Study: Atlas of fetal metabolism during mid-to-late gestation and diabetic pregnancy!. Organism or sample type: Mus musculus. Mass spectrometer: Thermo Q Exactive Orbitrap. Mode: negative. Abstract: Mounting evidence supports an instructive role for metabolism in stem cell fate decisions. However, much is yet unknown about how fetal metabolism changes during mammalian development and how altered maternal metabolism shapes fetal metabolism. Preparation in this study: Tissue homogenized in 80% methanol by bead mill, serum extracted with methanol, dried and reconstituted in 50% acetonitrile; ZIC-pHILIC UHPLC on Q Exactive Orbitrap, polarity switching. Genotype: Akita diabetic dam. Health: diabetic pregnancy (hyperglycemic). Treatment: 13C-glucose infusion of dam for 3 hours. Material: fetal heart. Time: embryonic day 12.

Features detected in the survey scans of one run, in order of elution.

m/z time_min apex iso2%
192.915 17.28 1.4e4 -
458.802 17.28 1.4e4 -
480.782 17.28 1.4e4 -
409.930 17.28 1.3e4 -
470.811 17.28 1.2e4 -
382.863 17.28 1.2e4 -
247.889 17.28 1.1e4 -
388.867 17.28 1.1e4 -
316.879 17.28 1.1e4 -
102.989 17.28 9.6e3 -
238.888 17.34 1.1e5 -
270.893 17.34 5.3e4 -
182.938 17.34 4.8e4 -
304.860 17.34 4.2e4 -
174.917 17.34 3.2e4 -
322.871 17.34 2.8e4 -
327.985 17.34 2.7e4 -
250.918 17.34 2.4e4 -
184.952 17.34 2.0e4 -
222.020 17.34 1.7e4 -
450.816 17.34 1.5e4 -
464.809 17.34 1.2e4 -
371.975 17.34 1.1e4 -
292.875 17.34 1.1e4 -
240.921 17.34 1.1e4 -
140.968 17.34 1.0e4 -
344.852 17.40 5.0e4 -
410.823 17.40 2.9e4 -
240.890 17.40 2.9e4 -
316.892 17.40 2.1e4 -
392.834 17.40 1.9e4 -
442.829 17.40 1.7e4 -
287.992 17.40 1.6e4 -
330.859 17.40 1.5e4 -
101.980 17.40 1.5e4 -
430.819 17.40 1.4e4 -
272.864 17.40 1.0e4 -
454.836 17.40 9.8e3 -
370.852 17.46 2.3e4 -
280.882 17.46 2.0e4 -
393.956 17.46 1.9e4 -
358.847 17.46 1.4e4 -
426.854 17.46 1.3e4 -
146.965 17.46 1.3e4 -
352.841 17.46 1.3e4 -
476.816 17.46 1.1e4 -
128.070 17.52 1.0e4 -
266.929 17.58 4.1e4 -
272.922 17.58 1.8e4 -
224.915 17.64 3.5e4 -
312.914 17.64 2.9e4 -
300.916 17.64 2.3e4 -
258.891 17.64 1.8e4 -
292.908 17.64 1.5e4 -
184.966 17.70 1.8e5 -
206.949 17.70 1.5e5 -
162.959 17.70 6.8e4 -
288.886 17.70 2.8e4 -
320.890 17.70 2.7e4 -
178.902 17.70 2.3e4 -
420.849 17.70 1.1e4 -
120.995 17.70 9.7e3 -
184.990 17.76 1.8e4 -
228.932 17.82 2.1e5 -
264.908 17.82 1.7e4 -
436.825 17.82 1.5e4 -
400.866 17.82 1.5e4 -
194.905 17.87 8.5e4 -
123.945 17.87 6.0e4 -
328.879 17.87 5.5e4 -
103.998 17.87 3.9e4 -
117.927 17.87 2.8e4 -
182.944 17.87 1.5e4 -
158.943 17.94 4.8e4 -
105.935 17.94 3.3e4 -
342.873 17.94 2.0e4 -
318.857 17.94 1.5e4 -
184.893 17.94 1.2e4 -
235.953 17.94 9.6e3 -
142.995 18.00 1.1e4 -
536.782 18.00 9.6e3 -
96.987 18.06 1.1e4 -
366.887 18.06 1.1e4 -
434.842 18.12 1.1e4 -
246.929 18.18 4.3e4 -
394.848 18.18 2.1e4 -
78.958 18.18 2.0e4 -
352.895 18.18 1.8e4 -
460.843 18.18 1.5e4 -
234.926 18.18 1.4e4 -
180.951 18.18 1.1e4 -
312.902 18.24 1.6e4 -
299.887 18.24 1.4e4 -
206.937 18.24 1.2e4 -
182.897 18.30 4.3e4 -
376.860 18.30 4.2e4 -
235.904 18.30 1.7e4 -
182.955 18.35 6.2e4 -
255.900 18.35 1.3e4 -
330.913 18.35 1.0e4 -
183.031 18.42 2.6e4 -
312.172 18.42 1.0e4 -
182.898 18.47 3.9e4 -
280.873 18.47 1.4e4 -
306.897 18.54 4.4e4 -
247.911 18.54 1.2e4 -
223.028 18.54 9.9e3 -
520.808 18.59 1.4e4 -
182.936 18.65 6.9e4 -
191.019 18.65 2.3e4 -
260.923 18.71 2.6e4 -
136.961 18.71 2.0e4 -
137.939 18.71 1.0e4 -
118.941 18.77 1.3e4 -
118.903 18.83 9.7e3 -
182.946 18.89 1.9e4 -
196.940 18.89 1.1e4 -
118.950 18.95 2.9e4 -
118.008 18.95 1.4e4 -
156.948 19.01 1.3e4 -
227.915 19.01 1.1e4 -
182.956 19.07 6.3e4 -
184.952 19.07 2.1e4 -
184.937 19.07 1.2e4 -
182.980 19.13 2.2e4 -
354.878 19.19 7.0e4 -
271.908 19.25 1.4e4 -
94.969 19.25 1.1e4 -
174.946 19.25 1.0e4 -
196.928 19.25 9.8e3 -
200.957 19.30 1.0e5 -
165.942 19.30 2.8e4 -
182.997 19.30 2.6e4 -
224.947 19.30 1.0e4 -
276.901 19.36 2.6e4 -
192.919 19.42 2.9e4 -
299.887 19.42 1.4e4 -
320.865 19.42 1.1e4 -
315.885 19.48 2.1e4 -
316.882 19.48 1.3e4 -
282.903 19.48 1.1e4 -
492.834 19.48 1.0e4 -
254.931 19.53 3.3e4 -
355.878 19.53 1.4e4 -
274.918 19.53 1.2e4 -
547.954 19.53 1.1e4 -
182.991 19.60 6.3e4 -
336.868 19.60 4.0e4 -
184.988 19.60 2.2e4 -
182.951 19.60 2.1e4 -
184.953 19.65 1.7e4 -
308.057 19.65 1.7e4 -
370.893 19.65 1.6e4 -
160.964 19.71 3.7e4 -
198.989 19.71 9.9e3 -
182.934 19.77 5.4e4 -
178.975 19.77 4.4e4 -
183.029 19.77 3.6e4 -
182.981 19.89 1.2e4 -
294.911 19.94 6.0e4 -
312.911 19.94 1.3e4 -
231.915 20.00 1.7e4 -
294.924 20.00 1.5e4 -
256.902 20.00 1.3e4 -
346.877 20.06 1.2e4 -
414.883 20.06 9.5e3 -
370.842 20.12 1.4e4 -
234.957 20.12 1.4e4 -
547.954 20.12 1.0e4 -
234.944 20.18 4.9e4 -
116.906 20.18 1.0e4 -
182.930 20.24 4.7e4 -
328.887 20.24 3.2e4 -
94.969 20.24 1.1e4 -
255.918 20.29 2.6e4 -
142.962 20.35 1.3e4 -
312.914 20.35 1.2e4 -
254.919 20.41 2.3e5 -
134.984 20.41 1.0e5 -
183.030 20.41 3.6e4 -
173.969 20.41 2.1e4 -
123.945 20.41 1.4e4 -
117.927 20.41 1.1e4 -
362.853 20.41 1.1e4 -
366.873 20.41 1.0e4 -
300.904 20.47 3.2e4 -
272.929 20.47 1.4e4 -
132.966 20.47 9.9e3 -
101.059 20.53 2.9e5 -
182.930 20.53 4.8e4 -
182.950 20.53 1.5e4 -
132.048 20.53 1.3e4 -
190.942 20.53 1.1e4 -
99.970 20.58 1.1e4 -
286.013 20.58 1.1e4 -
194.952 20.64 2.0e5 -
366.047 20.64 1.2e4 -
198.989 20.64 1.0e4 -
287.880 20.70 1.5e4 -
336.906 20.70 1.1e4 -
212.962 20.70 1.0e4 -
198.949 20.76 2.8e4 -
263.893 20.82 1.0e4 -
182.955 20.88 6.7e4 -
182.997 20.88 2.2e4 -
320.865 20.88 1.0e4 -
329.924 20.93 3.4e4 -
256.916 20.93 2.0e4 -
184.952 20.99 2.2e4 -
136.948 20.99 1.6e4 -
154.943 20.99 1.0e4 -
278.249 20.99 9.8e3 -
133.017 21.05 3.2e4 -
138.982 21.05 1.6e4 -
354.903 21.05 1.4e4 -
176.941 21.11 3.3e4 -
79.956 21.11 1.6e4 -
372.876 21.11 1.2e4 -
113.034 21.17 1.1e4 -
120.971 21.22 2.1e5 -
232.949 21.22 3.6e4 -
96.959 21.22 1.8e4 -
338.901 21.22 1.1e4 -
150.958 21.22 9.5e3 -
154.959 21.28 9.8e4 -
332.896 21.28 4.9e4 -
214.933 21.28 1.9e4 -
192.975 21.28 1.8e4 -
182.999 21.28 1.6e4 -
169.086 21.28 1.1e4 -
296.883 21.34 2.6e4 -
174.966 21.34 1.4e4 -
141.965 21.34 1.2e4 -
274.925 21.34 1.1e4 -
252.944 21.39 3.5e4 -
234.932 21.39 3.3e4 -
195.951 21.39 1.4e4 -
86.042 21.39 1.3e4 -
388.029 21.39 1.0e4 -
123.945 21.39 9.4e3 -
268.920 21.45 2.6e4 -
192.928 21.45 1.0e4 -
74.992 21.51 4.4e4 -
288.070 21.51 2.6e4 -
354.042 21.51 1.2e4 -
182.988 21.57 7.2e4 -
194.964 21.57 3.2e4 -
276.926 21.57 2.9e4 -
278.922 21.57 1.5e4 -
94.969 21.57 1.1e4 -
200.932 21.57 1.1e4 -
183.102 21.57 9.5e3 -
182.897 21.63 3.4e4 -
152.926 21.63 2.1e4 -
348.861 21.68 2.2e4 -
183.031 21.68 2.2e4 -
189.958 21.68 1.0e4 -
168.960 21.74 1.1e5 -
251.947 21.74 4.1e4 -
208.953 21.74 2.7e4 -
94.963 21.74 1.2e4 -
168.948 21.80 2.3e4 -
182.990 21.86 6.4e4 -
288.907 21.86 1.0e4 -
292.916 21.92 2.8e4 -
152.982 21.92 2.4e4 -
157.061 21.92 1.2e4 -
104.053 21.92 1.1e4 -
182.979 21.97 2.4e4 -
115.050 21.97 1.1e4 -
258.947 22.03 1.2e4 -
124.039 22.03 1.1e4 -
394.859 22.09 1.6e4 -
90.026 22.09 1.2e4 -
122.023 22.09 1.2e4 -
159.102 22.09 9.4e3 -
232.937 22.15 1.8e4 -
154.971 22.21 6.6e4 -
94.982 22.21 1.3e4 -
127.050 22.21 1.2e4 -
228.940 22.21 1.2e4 -
114.950 22.26 6.4e4 -
160.935 22.26 1.1e4 -
182.955 22.32 6.0e4 -
184.934 22.32 2.4e4 -
240.022 22.32 2.3e4 -
198.917 22.32 1.4e4 -
182.931 22.38 4.6e4 -
158.975 22.38 2.2e4 -
212.950 22.38 2.2e4 -
112.935 22.38 2.0e4 -
245.977 22.38 1.1e4 -
96.996 22.38 9.6e3 -
134.960 22.44 7.0e4 -
176.935 22.44 5.6e4 -
214.910 22.44 1.4e4 -
252.951 22.44 9.5e3 -
228.927 22.49 2.8e4 -
216.915 22.49 1.1e4 -
190.918 22.55 6.1e4 -
123.945 22.55 2.2e4 -
127.014 22.55 9.6e3 -
140.964 22.61 8.7e4 -
256.890 22.61 7.4e4 -
148.961 22.61 3.9e4 -
243.980 22.61 3.2e4 -
188.954 22.61 2.7e4 -
164.938 22.61 2.7e4 -
150.937 22.61 2.4e4 -
174.940 22.61 1.1e4 -
222.914 22.67 2.5e5 -
262.908 22.67 7.2e4 -
180.957 22.67 7.2e4 -
305.994 22.67 4.7e4 -
284.048 22.67 2.7e4 -
322.862 22.67 2.6e4 -
266.038 22.67 2.3e4 -
268.071 22.67 2.2e4 -
109.039 22.67 2.0e4 -
79.956 22.67 2.0e4 -
121.039 22.67 1.7e4 -
290.017 22.67 1.6e4 -
350.020 22.67 1.5e4 -
97.039 22.67 9.5e3 -
371.965 22.73 2.2e4 -
394.849 22.73 1.6e4 -
415.991 22.73 1.6e4 -
125.034 22.73 1.0e4 -
294.903 22.78 4.7e4 -
312.914 22.78 2.5e4 -
327.985 22.78 2.0e4 -
311.295 22.78 1.6e4 -
411.958 22.78 1.5e4 -
272.922 22.78 1.4e4 -
220.887 22.78 1.2e4 -
460.843 22.78 1.0e4 -
400.867 22.78 9.8e3 -
116.927 22.84 2.0e5 -
194.905 22.84 1.4e5 -
312.011 22.84 8.0e4 -
414.845 22.84 4.6e4 -
276.197 22.84 4.2e4 -
377.983 22.84 3.7e4 -
264.160 22.84 3.6e4 -
117.927 22.84 2.6e4 -
207.138 22.84 2.3e4 -
316.044 22.84 2.0e4 -
409.166 22.84 1.9e4 -
436.826 22.84 1.8e4 -
156.954 22.84 1.6e4 -
520.809 22.84 1.3e4 -
169.085 22.84 1.0e4 -
297.153 22.89 2.1e5 -
284.267 22.89 1.9e5 -
339.199 22.89 1.1e5 -
290.029 22.89 9.5e4 -
182.938 22.89 8.8e4 -
291.200 22.89 4.6e4 -
253.144 22.89 3.6e4 -
235.133 22.89 2.8e4 -
182.980 22.89 2.6e4 -
330.921 22.89 2.3e4 -
447.995 22.89 2.0e4 -
395.150 22.89 1.6e4 -
355.187 22.89 1.5e4 -
356.001 22.89 1.3e4 -
510.875 22.89 1.1e4 -
306.003 22.89 1.1e4 -
274.181 22.89 1.0e4 -
328.925 22.95 2.3e5 -
235.121 22.95 1.6e5 -
406.902 22.95 1.2e5 15
314.886 22.95 1.1e5 -
292.192 22.95 9.7e4 -
277.184 22.95 5.8e4 -
221.154 22.95 5.8e4 -
392.863 22.95 5.3e4 -
272.019 22.95 3.7e4 -
305.215 22.95 3.2e4 -
299.259 22.95 2.4e4 -
248.165 22.95 2.3e4 -
288.254 22.95 1.6e4 -
498.828 22.95 1.4e4 -
271.228 22.95 1.3e4 -
388.891 22.95 1.3e4 -
236.165 22.95 1.3e4 -
547.955 22.95 1.2e4 -
234.149 22.95 1.2e4 -
319.231 22.95 9.9e3 -
154.946 23.00 9.7e4 -
173.957 23.00 7.9e4 -
235.181 23.00 7.7e4 -
207.011 23.00 6.3e4 -
189.131 23.00 5.9e4 -
247.181 23.00 4.7e4 -
174.954 23.00 4.4e4 -
134.972 23.00 4.4e4 -
182.898 23.00 4.1e4 -
148.951 23.00 3.9e4 -
278.187 23.00 2.7e4 -
